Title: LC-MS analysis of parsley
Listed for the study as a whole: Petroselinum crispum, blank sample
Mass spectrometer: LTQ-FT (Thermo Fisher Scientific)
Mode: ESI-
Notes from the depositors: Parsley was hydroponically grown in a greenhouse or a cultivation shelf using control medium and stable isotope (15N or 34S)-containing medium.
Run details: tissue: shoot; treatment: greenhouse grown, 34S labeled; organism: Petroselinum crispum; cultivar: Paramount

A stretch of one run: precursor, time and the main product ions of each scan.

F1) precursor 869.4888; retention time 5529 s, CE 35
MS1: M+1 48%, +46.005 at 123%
**Dominant, above 30% of base peak** 378.9728; 380.0406; 381.1923; 397.1743; 398.1415; 399.1870; 417.0068; 591.2725; 592.3488; 593.3782; 611.2693; 657.8947; 659.3064; 676.2570; 677.2364; 853.6177
**Intermediate, 10-30%** 287.1876; 301.1907; 363.0598; 415.4249; 609.3231; 610.2769; 658.6456; 675.2236; 709.6164; 811.7890
**Minor, below 10%** 320.1832; 362.3385; 443.3416; 500.2906; 541.1321; 725.2775; 736.4090; 797.1310; 827.4315; 833.5857

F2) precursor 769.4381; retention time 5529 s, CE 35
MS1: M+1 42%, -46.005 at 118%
**Dominant, above 30% of base peak** 277.1953; 333.3474; 451.9943; 497.7920; 509.7662; 666.1731; 685.3494; 693.4357; 723.3505; 748.9655; 750.2473; 751.1888
**Intermediate, 10-30%** 271.1376; 279.2618; 307.1622; 309.3816; 349.2217; 471.5200; 529.5941; 531.1526; 533.3659; 574.9298; 597.5262; 633.5850; 637.1241; 668.5454; 697.6291; 709.1011; 710.5408; 715.4665; 724.7042; 727.6602; 733.8209; 734.6234
**Minor, below 10%** 516.1714; 701.5461

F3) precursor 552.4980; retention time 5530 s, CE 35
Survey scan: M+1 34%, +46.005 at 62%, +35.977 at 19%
**Dominant, above 30% of base peak** 255.3077; 265.1989; 298.3083; 310.3677
**Intermediate, 10-30%** 254.1276; 296.3020; 516.5613; 520.5499; 533.5958; 534.5759
**Minor, below 10%** 221.1203; 226.2017; 237.2296; 268.8907; 278.3018; 280.3361; 329.2711; 339.3870; 377.0468; 411.2558; 462.1033; 465.5474; 466.4118; 490.5640; 491.3982; 502.7068; 503.7510; 506.4327; 507.2338; 508.3527; 510.4788; 517.2790; 535.2485

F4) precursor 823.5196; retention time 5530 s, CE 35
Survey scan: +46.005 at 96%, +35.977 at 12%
**Dominant, above 30% of base peak** 253.1544; 309.2548; 545.2396
**Intermediate, 10-30%** 269.0662; 277.2806; 279.2817; 513.0291; 530.1523; 563.1666; 587.6970; 758.0370; 763.4668; 779.3148
**Minor, below 10%** 281.1098; 327.1591; 367.2563; 539.6387; 543.2865; 593.0762; 639.0528; 648.1563; 709.4506; 721.6083; 732.7007; 739.1569; 744.3202; 761.3721; 765.4927; 776.9531; 780.7302; 787.4272; 788.2590; 789.1341; 791.7477; 803.2054; 805.5609

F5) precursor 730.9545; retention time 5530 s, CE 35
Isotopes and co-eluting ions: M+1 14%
**Dominant, above 30% of base peak** 280.9320; 381.1654; 384.3785; 480.9737; 495.2933; 666.2044; 686.3948; 710.0722; 713.5440
**Intermediate, 10-30%** 235.2443; 255.3125; 268.7630; 294.9245; 331.1618; 413.1741; 414.2446; 419.2075; 431.2532; 467.1634; 468.4219; 469.2171; 476.3870; 531.2972; 563.3791; 590.2138; 615.1677; 641.3247; 642.4130; 662.5228; 673.1159; 679.9337; 683.8871; 687.9417; 712.3914; 715.0461; 715.6736

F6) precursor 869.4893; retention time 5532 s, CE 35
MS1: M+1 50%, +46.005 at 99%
**Dominant, above 30% of base peak** 379.1675; 592.1148; 593.2272; 610.0336; 611.3007; 677.2265
**Intermediate, 10-30%** 277.2248; 278.1827; 380.1616; 397.1749; 398.1439; 399.1284; 415.2217; 416.3981; 591.1715; 609.1478; 658.2966; 659.1852
**Minor, below 10%** 260.7628; 287.0538; 288.0802; 289.1667; 291.1973; 320.2426; 369.0016; 381.2688; 443.4385; 490.9478; 576.7066; 656.3183; 675.4205; 767.6650; 813.4807; 825.6311; 852.2086; 853.2956

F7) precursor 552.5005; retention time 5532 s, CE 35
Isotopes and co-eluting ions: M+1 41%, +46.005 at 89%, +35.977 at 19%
**Dominant, above 30% of base peak** 255.2949; 265.3308; 298.3447; 310.3682
**Intermediate, 10-30%** 254.2633; 296.3067; 489.5920; 516.5596; 520.3283; 533.4897; 534.4588
**Minor, below 10%** 221.1678; 222.1372; 247.2205; 253.2836; 277.1066; 278.2986; 282.1389; 355.3367; 424.8597; 444.4252; 450.3934; 456.5104; 468.3693; 472.4393; 479.7302; 490.7827; 492.9296; 494.3945; 495.5691; 505.7390; 507.3154; 508.4714; 524.0445; 535.5478

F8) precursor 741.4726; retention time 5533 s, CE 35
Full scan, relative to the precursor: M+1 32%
**Dominant, above 30% of base peak** 505.3164; 506.3092
**Intermediate, 10-30%** 277.1221
**Minor, below 10%** 253.1461; 254.1564; 278.3467; 280.2928; 281.1815; 284.2562; 412.4661; 413.1647; 414.0632; 480.5329; 483.1393; 661.5412; 671.2849; 699.2264; 722.9465; 724.4760

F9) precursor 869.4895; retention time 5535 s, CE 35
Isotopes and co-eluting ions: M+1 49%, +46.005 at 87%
**Dominant, above 30% of base peak** 277.2584; 379.1401; 397.1478; 591.1462; 609.2964; 657.1703
**Intermediate, 10-30%** 415.1548; 675.2564
**Minor, below 10%** 253.1429; 258.8287; 275.2436; 287.1702; 290.9906; 301.2224; 305.2056; 319.3547; 341.2780; 355.1788; 361.1478; 481.1290; 489.5037; 547.3400; 565.2958; 573.3273; 612.3388; 656.5302; 674.5260; 759.1494; 835.8137; 851.5314

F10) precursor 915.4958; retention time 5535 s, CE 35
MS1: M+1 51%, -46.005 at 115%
**Dominant, above 30% of base peak** 573.0914; 605.3424; 636.7464; 833.0813; 854.3956; 881.3568; 896.8871
**Intermediate, 10-30%** 539.7665; 603.3668; 830.5799

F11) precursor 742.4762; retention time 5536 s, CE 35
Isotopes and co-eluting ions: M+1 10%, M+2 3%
**Dominant, above 30% of base peak** 505.3796; 506.3448
**Intermediate, 10-30%** 277.2252
**Minor, below 10%** 253.2145; 278.2279; 412.2079; 413.2802; 414.3271; 483.3143; 487.1306

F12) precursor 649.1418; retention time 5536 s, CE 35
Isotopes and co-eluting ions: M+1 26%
**Dominant, above 30% of base peak** 605.2551; 631.3759
**Intermediate, 10-30%** 532.6252; 587.8046; 591.4127; 604.6100
**Minor, below 10%** 247.3024; 279.2202; 297.9298; 395.2621; 411.2314; 419.4240; 459.3547; 461.2610; 463.4315; 475.2899; 478.9269; 481.0336; 483.5239; 489.5463; 515.4145; 520.9431; 529.8491; 542.4383; 561.7794; 565.2598; 568.5389; 569.6942; 573.5825; 575.4382; 588.9446; 589.5945; 598.7828; 603.3306; 614.2311; 629.1223

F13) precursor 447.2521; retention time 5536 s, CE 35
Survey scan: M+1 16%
**Dominant, above 30% of base peak** 279.2873
**Minor, below 10%** 130.9542; 185.0262; 186.0601; 222.7713; 315.9872; 404.2410; 413.5078; 429.3948; 430.5008; 431.2584; 433.2331

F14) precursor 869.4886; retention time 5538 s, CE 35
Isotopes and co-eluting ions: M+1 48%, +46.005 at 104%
**Dominant, above 30% of base peak** 277.3039; 379.1609; 397.2549; 591.2169; 609.3049; 657.2371; 675.1479
**Intermediate, 10-30%** 415.2283
**Minor, below 10%** 259.1038; 287.0200; 301.2491; 305.1650; 319.1713; 337.3160; 361.1211; 429.1747; 489.5393; 499.2386; 563.3607; 565.2930; 608.6761; 656.4637; 822.5928; 841.3768; 848.9152; 850.2558; 851.5026

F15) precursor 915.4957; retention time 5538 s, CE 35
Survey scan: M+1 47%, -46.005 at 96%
**Dominant, above 30% of base peak** 435.9318; 453.3759; 485.5451; 603.4334; 790.7581; 809.0471; 827.4213; 830.2802; 855.9445; 862.1248; 895.7805; 900.4568
**Intermediate, 10-30%** 315.0514; 317.0584; 767.1098; 772.3825; 787.6902; 873.5645

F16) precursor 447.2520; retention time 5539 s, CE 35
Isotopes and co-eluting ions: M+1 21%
**Dominant, above 30% of base peak** 279.3251; 280.2590
**Minor, below 10%** 185.0443; 430.8097; 431.5063

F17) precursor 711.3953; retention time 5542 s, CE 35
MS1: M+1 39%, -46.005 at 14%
**Dominant, above 30% of base peak** 665.2182
**Minor, below 10%** 249.2788; 277.3171; 280.3163; 415.2687; 431.1956; 433.2297; 485.0061; 553.6240; 623.0613; 625.4454; 628.9362; 651.5471; 666.2757; 667.0488; 675.5525; 679.1734

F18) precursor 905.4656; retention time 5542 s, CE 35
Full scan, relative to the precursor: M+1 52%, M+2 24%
**Dominant, above 30% of base peak** 869.0993
**Intermediate, 10-30%** 397.1541; 591.2661; 656.8957
**Minor, below 10%** 263.0219; 276.9335; 305.1672; 337.3027; 343.1216; 379.1267; 415.3820; 423.8242; 447.1731; 523.3538; 609.1659; 675.1121; 717.7696; 776.3039; 825.5486; 843.6741; 859.5273; 861.2344; 861.9264; 876.8454; 886.9557; 887.9877

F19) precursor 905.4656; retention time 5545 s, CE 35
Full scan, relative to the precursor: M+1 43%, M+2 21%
**Dominant, above 30% of base peak** 868.7693; 869.4025
**Intermediate, 10-30%** 379.1416; 397.2860; 591.3472; 609.0947; 657.0797
**Minor, below 10%** 277.2982; 305.3158; 415.2297; 425.7200; 499.0482; 509.5129; 595.0472; 642.2697; 675.3824; 729.2811; 759.3211; 761.2584; 771.0800; 783.4466; 798.9285; 801.1141; 821.3102; 844.6573; 877.7468; 886.1492; 886.9630; 888.5541

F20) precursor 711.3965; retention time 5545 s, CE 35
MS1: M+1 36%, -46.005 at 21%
**Dominant, above 30% of base peak** 666.3207
**Intermediate, 10-30%** 665.2694
**Minor, below 10%** 249.1480; 279.3161; 381.3143; 386.4071; 415.0978; 416.2165; 434.3740; 443.1333; 459.2464; 487.6633; 539.4321; 578.0875; 607.4268; 622.7107; 631.6972; 652.9380; 653.8513; 691.9899; 692.9894; 694.1810; 697.6063

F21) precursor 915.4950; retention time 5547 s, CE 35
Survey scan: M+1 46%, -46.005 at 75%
**Dominant, above 30% of base peak** 371.8970; 680.7963; 785.8129; 857.8801; 869.4730; 871.1920; 895.2709; 897.4150
**Intermediate, 10-30%** 481.4341; 565.5328; 769.4196; 782.2116; 842.9601; 855.5417; 856.2477; 868.6098; 879.9615; 886.9864

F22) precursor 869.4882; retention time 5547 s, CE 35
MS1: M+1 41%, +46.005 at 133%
**Dominant, above 30% of base peak** 379.0897; 380.0975; 397.1694; 398.1827; 591.1257; 592.3829; 610.1899; 657.2341; 658.1880; 676.1357
**Intermediate, 10-30%** 287.2260; 323.0154; 591.7623; 609.1401; 675.3915; 852.3954
**Minor, below 10%** 253.2310; 304.8918; 306.0664; 319.1340; 320.3344; 324.3192; 361.3934; 415.1471; 416.3245; 428.9644; 444.3733; 482.1144; 499.9794; 514.5732; 565.5694; 707.2552; 777.5336; 824.2343; 837.1664; 842.1439

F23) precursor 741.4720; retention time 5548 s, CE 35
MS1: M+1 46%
**Dominant, above 30% of base peak** 505.3322
**Intermediate, 10-30%** 277.2333
**Minor, below 10%** 253.1986; 279.3254; 280.3190; 413.2192; 483.3194; 487.1643; 506.2699; 695.4009; 722.5052; 723.3323

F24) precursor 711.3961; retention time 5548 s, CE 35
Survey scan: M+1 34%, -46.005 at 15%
**Dominant, above 30% of base peak** 665.2663; 666.2213
**Minor, below 10%** 249.2056; 279.1515; 393.3588; 411.9885; 415.2950; 433.2098; 434.1832; 447.5003; 449.4227; 457.4880; 459.3930; 468.5301; 475.7109; 485.4061; 651.4842; 667.4525; 668.4766; 693.2879; 694.7161

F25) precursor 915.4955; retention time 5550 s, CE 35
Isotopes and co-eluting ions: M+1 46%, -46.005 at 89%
**Dominant, above 30% of base peak** 325.2713; 605.3435; 793.5960; 869.0377; 896.3796; 897.9073
**Intermediate, 10-30%** 571.3334; 727.8130; 831.2248

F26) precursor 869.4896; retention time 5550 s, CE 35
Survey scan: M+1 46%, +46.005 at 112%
**Dominant, above 30% of base peak** 277.3050; 379.1522; 380.1669; 397.1953; 398.2112; 591.1360; 592.3331; 610.3193; 657.1432; 658.2016; 675.9612
**Intermediate, 10-30%** 278.3348; 305.0449; 415.3032; 609.2205
**Minor, below 10%** 246.0123; 287.1353; 300.8064; 306.1619; 330.7873; 356.0968; 416.2151; 471.7540; 472.4937; 490.3445; 588.4517; 593.5543; 597.1990; 606.0246; 674.7068; 742.6556; 750.1003; 809.8780; 837.5440; 838.3710; 852.4199

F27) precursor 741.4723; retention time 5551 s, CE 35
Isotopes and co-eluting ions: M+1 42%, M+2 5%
**Dominant, above 30% of base peak** 505.2677
**Intermediate, 10-30%** 277.2428
**Minor, below 10%** 253.2269; 279.2872; 280.2349; 283.2739; 413.3590; 483.4294; 487.1253; 695.1197; 695.7434; 723.3537

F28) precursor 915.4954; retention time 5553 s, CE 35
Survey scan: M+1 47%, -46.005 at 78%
**Dominant, above 30% of base peak** 429.0084; 442.8054; 655.1150; 856.1365; 870.2393; 898.3777
**Intermediate, 10-30%** 280.1288; 355.2012; 721.0301; 770.3737; 849.9136; 879.7094; 880.3302; 888.7985

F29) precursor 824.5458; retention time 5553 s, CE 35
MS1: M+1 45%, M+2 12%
**Dominant, above 30% of base peak** 764.4221

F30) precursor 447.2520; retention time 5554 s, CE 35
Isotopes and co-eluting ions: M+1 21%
**Dominant, above 30% of base peak** 279.2126
**Minor, below 10%** 185.0343
